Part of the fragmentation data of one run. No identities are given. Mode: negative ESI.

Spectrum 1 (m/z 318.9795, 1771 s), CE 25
118.992[387]  168.989[999]  202.050[24]  202.079[268]  202.101[24]  318.980[546]

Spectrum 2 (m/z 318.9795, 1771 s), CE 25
118.992[421]  168.989[999]  169.993[55]  202.079[489]  202.101[51]  202.107[23]  202.114[23]  202.887[24]  318.980[648]

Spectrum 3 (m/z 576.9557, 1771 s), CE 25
168.989[44]  202.079[999]  202.101[97]  202.114[22]  202.889[40]  212.979[35]  318.980[87]  362.970[51]

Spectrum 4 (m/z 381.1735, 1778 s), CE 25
84.938[47]  99.925[64]  100.933[70]  116.928[368]  117.928[29]  201.071[18]  202.079[843]  202.096[119]  202.101[84]  202.107[51]  202.887[30]  319.174[31]  337.184[100]  338.186[20]  363.164[30]  381.174[999]

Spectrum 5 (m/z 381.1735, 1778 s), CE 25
84.938[141]  85.939[29]  99.926[113]  100.933[184]  101.934[26]  116.928[600]  117.929[91]  118.927[21]  202.043[62]  202.079[999]  202.101[105]  202.108[32]  202.120[22]  202.889[33]  319.172[24]  337.184[68]  338.185[27]  381.173[579]

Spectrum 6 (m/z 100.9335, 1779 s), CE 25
83.930[151]  100.933[999]

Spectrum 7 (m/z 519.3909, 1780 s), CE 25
202.050[90]  202.079[999]  202.101[96]  202.114[41]  202.888[32]

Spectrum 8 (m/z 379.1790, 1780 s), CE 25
202.079[999]  202.101[105]  202.108[46]  202.888[44]  379.180[74]

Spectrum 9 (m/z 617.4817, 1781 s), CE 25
202.043[55]  202.079[999]  202.101[96]  202.108[49]  363.185[211]  364.187[38]  531.374[97]  532.374[23]

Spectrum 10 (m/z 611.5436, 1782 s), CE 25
202.044[54]  202.050[60]  202.079[999]  202.101[103]  202.107[47]  202.120[21]  281.249[421]  282.252[47]

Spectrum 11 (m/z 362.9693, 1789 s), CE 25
118.992[372]  168.989[971]  202.079[620]  202.101[72]  202.108[35]  318.980[999]  319.983[49]

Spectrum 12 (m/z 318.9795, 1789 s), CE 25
118.992[481]  168.989[999]  169.993[21]  202.079[269]  202.101[33]  318.980[593]

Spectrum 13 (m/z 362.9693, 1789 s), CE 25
118.992[276]  168.989[999]  169.993[43]  202.079[845]  202.101[96]  202.107[55]  202.888[39]  318.980[737]  319.983[66]

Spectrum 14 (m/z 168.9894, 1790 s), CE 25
71.905[52]  106.111[47]  128.917[49]  130.076[48]  168.989[999]

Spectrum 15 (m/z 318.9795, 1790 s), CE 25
118.992[409]  168.989[999]  169.993[48]  202.079[353]  202.101[38]  318.980[605]

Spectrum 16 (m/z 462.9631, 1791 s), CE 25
168.989[27]  202.050[83]  202.079[999]  202.101[100]  202.114[39]

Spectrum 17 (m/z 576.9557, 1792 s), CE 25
168.989[93]  202.039[22]  202.043[33]  202.079[999]  202.101[102]  202.107[50]  202.887[30]  212.979[33]  318.980[136]  362.969[29]

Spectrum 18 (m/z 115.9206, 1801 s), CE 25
64.996[21]  85.104[25]  99.925[544]  115.920[999]

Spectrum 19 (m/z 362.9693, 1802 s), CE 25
118.992[202]  168.989[772]  202.079[563]  202.101[59]  202.107[37]  318.980[999]  319.983[61]

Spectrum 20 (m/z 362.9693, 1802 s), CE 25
118.992[280]  150.940[20]  168.989[992]  169.993[43]  202.044[50]  202.050[41]  202.079[917]  202.101[105]  202.107[46]  318.980[999]  319.983[69]

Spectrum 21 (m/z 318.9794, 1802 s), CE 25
118.992[416]  168.989[999]  202.079[210]  202.101[26]  318.980[539]

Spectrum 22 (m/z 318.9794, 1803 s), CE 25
118.992[374]  168.989[999]  169.993[53]  202.079[347]  202.101[42]  318.980[834]

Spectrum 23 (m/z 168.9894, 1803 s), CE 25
59.454[70]  71.829[67]  89.137[61]  100.214[61]  109.480[61]  109.577[70]  128.721[66]  143.521[59]  148.645[75]  151.443[77]  162.954[60]  168.989[999]

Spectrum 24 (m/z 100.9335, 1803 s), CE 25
55.699[42]  60.130[40]  61.449[45]  72.497[42]  83.930[189]  84.759[41]  100.933[999]

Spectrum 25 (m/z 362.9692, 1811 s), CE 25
118.992[296]  168.989[999]  169.993[31]  202.079[644]  202.101[76]  202.107[35]  318.958[21]  318.980[833]  319.983[50]

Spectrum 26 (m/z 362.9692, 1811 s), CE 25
118.992[326]  168.989[999]  169.993[37]  202.039[25]  202.079[769]  202.101[85]  202.107[41]  202.114[27]  318.980[918]  319.983[70]

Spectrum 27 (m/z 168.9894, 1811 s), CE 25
61.026[47]  140.138[42]  150.937[72]  150.977[42]  168.989[999]

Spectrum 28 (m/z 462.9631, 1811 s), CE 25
168.989[24]  201.071[21]  202.038[40]  202.043[32]  202.050[86]  202.079[999]  202.101[110]  202.108[34]  202.113[35]  218.987[24]

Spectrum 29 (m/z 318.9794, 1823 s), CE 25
118.992[486]  168.989[999]  169.993[20]  202.079[360]  202.101[44]  318.980[640]

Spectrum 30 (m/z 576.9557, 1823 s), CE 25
168.989[96]  202.079[999]  202.101[95]  202.107[44]  202.113[27]  202.887[34]  212.979[43]  318.980[188]  362.970[50]

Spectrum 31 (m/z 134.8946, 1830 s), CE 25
84.971[47]  99.926[80]  116.920[57]  134.894[999]

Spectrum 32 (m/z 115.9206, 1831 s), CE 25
73.029[325]  98.887[36]  99.925[999]  100.926[54]  115.920[577]

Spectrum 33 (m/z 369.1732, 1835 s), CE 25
202.032[31]  202.050[85]  202.079[999]  202.101[95]  202.114[33]  202.887[29]  369.175[42]

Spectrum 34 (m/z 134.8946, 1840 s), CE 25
80.086[114]  82.945[109]  112.129[111]  116.921[209]  134.894[999]

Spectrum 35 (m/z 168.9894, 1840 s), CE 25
56.082[113]  76.919[113]  76.958[118]  104.944[114]  119.851[136]  168.989[999]

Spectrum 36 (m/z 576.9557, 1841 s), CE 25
168.989[56]  202.050[72]  202.079[999]  202.101[105]  202.107[34]  202.114[36]  212.979[21]  318.980[84]

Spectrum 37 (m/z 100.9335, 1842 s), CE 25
54.392[34]  54.721[30]  55.713[34]  65.508[29]  77.804[30]  83.931[90]  86.603[33]  93.794[33]  100.933[999]

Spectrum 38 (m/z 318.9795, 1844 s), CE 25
118.992[356]  168.989[999]  202.079[226]  202.101[24]  318.980[949]

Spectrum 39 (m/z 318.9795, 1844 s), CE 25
118.992[468]  168.989[999]  169.993[41]  202.079[366]  202.101[42]  318.980[414]

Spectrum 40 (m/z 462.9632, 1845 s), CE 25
168.989[23]  202.043[51]  202.079[999]  202.101[98]  202.108[53]  218.986[34]  418.974[55]

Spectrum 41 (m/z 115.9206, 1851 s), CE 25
72.043[40]  73.029[192]  99.925[999]  100.926[65]  110.972[39]  115.920[726]

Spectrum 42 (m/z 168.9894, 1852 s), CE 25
58.215[58]  58.565[81]  87.376[64]  103.235[73]  111.260[67]  118.375[68]  133.840[67]  136.297[78]  156.911[67]  168.989[999]

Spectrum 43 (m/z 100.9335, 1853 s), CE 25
66.885[46]  67.028[51]  67.069[49]  83.931[73]  100.933[999]

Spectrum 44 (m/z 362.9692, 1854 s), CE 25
118.992[297]  168.989[999]  169.993[22]  202.079[784]  202.101[76]  202.107[41]  318.979[680]  319.983[27]

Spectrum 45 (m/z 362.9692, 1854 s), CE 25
118.992[260]  168.989[774]  169.993[28]  202.079[671]  202.096[92]  202.101[66]  202.108[45]  318.980[999]  319.983[77]

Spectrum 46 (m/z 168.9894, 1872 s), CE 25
54.924[159]  75.947[150]  124.011[165]  165.048[177]  168.989[999]

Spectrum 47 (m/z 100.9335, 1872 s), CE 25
53.957[46]  83.931[75]  100.933[999]

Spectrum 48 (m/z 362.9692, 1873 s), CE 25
118.992[267]  168.989[919]  169.993[22]  202.079[816]  202.101[95]  202.107[38]  202.889[36]  318.958[23]  318.980[999]  319.984[44]

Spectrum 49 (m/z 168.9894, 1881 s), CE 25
52.965[44]  57.216[36]  62.735[43]  70.659[35]  82.542[35]  85.445[32]  89.370[37]  107.894[30]  116.315[33]  168.989[999]

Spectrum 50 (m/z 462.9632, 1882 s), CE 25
202.038[37]  202.050[85]  202.079[999]  202.101[96]  202.107[36]  202.114[38]  202.888[28]

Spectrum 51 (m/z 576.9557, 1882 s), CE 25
168.989[21]  202.039[24]  202.043[30]  202.079[999]  202.101[92]  202.108[51]

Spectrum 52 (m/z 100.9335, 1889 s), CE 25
83.930[145]  100.933[999]

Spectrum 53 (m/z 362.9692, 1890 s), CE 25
118.992[303]  168.989[999]  169.993[29]  202.037[31]  202.050[63]  202.079[612]  202.101[59]  202.108[20]  202.114[25]  202.889[22]  318.980[639]  319.983[38]

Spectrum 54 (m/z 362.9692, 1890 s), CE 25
118.992[292]  168.989[857]  169.993[27]  202.079[999]  202.101[117]  202.107[49]  202.114[40]  202.886[37]  318.980[430]  319.983[46]

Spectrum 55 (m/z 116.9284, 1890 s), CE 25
71.057[22]  73.029[151]  79.875[22]  99.009[34]  99.925[872]  100.926[86]  116.928[999]

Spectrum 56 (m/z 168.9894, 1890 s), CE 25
65.893[136]  85.112[132]  116.091[121]  168.989[999]

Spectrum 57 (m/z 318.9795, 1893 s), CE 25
118.992[357]  168.989[999]  202.079[221]  202.101[23]  318.980[494]

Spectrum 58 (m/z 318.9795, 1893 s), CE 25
118.992[423]  168.989[999]  169.993[52]  202.050[30]  202.079[388]  202.101[43]  318.980[907]

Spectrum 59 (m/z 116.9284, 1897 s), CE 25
73.029[149]  99.925[725]  100.926[41]  116.928[999]

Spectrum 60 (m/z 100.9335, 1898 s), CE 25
56.916[37]  83.930[81]  100.933[999]

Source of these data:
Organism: Homo sapiens
Mass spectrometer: Thermo Fisher Scientific Orbitrap Fusion
Preparation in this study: Milk and stool extracted with ice-cold methanol (stool in methanol:water 1:1, bead-beaten), diluted 1:10; reversed-phase Luna C18 LC, Orbitrap Fusion, positive and negative mode, 120,000 resolution.
Sample: extract: methanol; clinical group: maternal vitamin D deficient (25-D <20 ng/mL); material: infant stool; chromatography: Reversed phase; Phenomenex Luna C18 (100 mm x 1 mm, 3-micron, 100 angstrom Pore); vitamin d status: Low
Dataset: Maternal Vitamin D Status Influences Neuroactive Metabolites in Breast Milk and Shapes the Infant Gut Metabolome
